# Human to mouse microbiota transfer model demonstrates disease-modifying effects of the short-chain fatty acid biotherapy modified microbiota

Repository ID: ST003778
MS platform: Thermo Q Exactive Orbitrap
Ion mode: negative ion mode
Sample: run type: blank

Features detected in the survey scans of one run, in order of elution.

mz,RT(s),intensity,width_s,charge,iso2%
373.8843,516,1.1e5,10,-,-
239.9295,516,4.4e4,11,-,-
392.8547,516,4.3e4,31,-,-
470.8373,517,7.8e4,26,-,-
844.7218,517,4.3e4,25,-,-
481.8425,517,4.2e4,13,-,-
264.0983,518,6.1e4,10,-,-
673.7644,518,4.6e4,19,-,-
537.8312,519,5.6e4,12,-,-
286.8904,519,4.8e4,66,-,-
668.7642,519,4.2e4,17,-,-
826.7269,519,4.1e4,28,-,-
100.9730,520,6.2e4,9,-,-
897.7049,520,4.6e4,8,-,-
100.9965,522,4.7e4,9,-,-
386.8681,522,4.5e4,45,-,-
372.8600,522,3.7e4,26,-,-
130.0508,522,3.9e4,48,-,-
139.0070,523,6.0e4,131,-,-
886.7195,523,4.2e4,44,-,-
768.7303,525,4.3e4,6,-,-
253.1193,526,4.4e4,45,-,-
483.9464,526,4.1e4,140,-,-
132.0566,527,8.5e4,8,-,-
620.7829,527,5.0e4,26,-,-
87.0086,527,4.8e4,56,-,-
379.8816,527,4.6e4,76,-,-
120.0567,527,4.3e4,9,-,-
124.0514,527,4.0e4,13,-,-
147.0666,527,4.0e4,28,-,-
185.0819,527,3.7e4,13,-,-
113.0356,527,3.6e4,17,-,-
858.6995,528,3.8e4,16,-,-
115.0037,528,3.6e4,8,-,-
652.7850,529,1.2e5,102,-,-
305.0868,529,4.5e4,19,-,-
283.9064,529,3.9e4,17,-,-
624.8027,529,3.8e4,23,-,-
1116.6295,530,3.9e4,19,-,-
186.0777,530,3.7e4,7,-,-
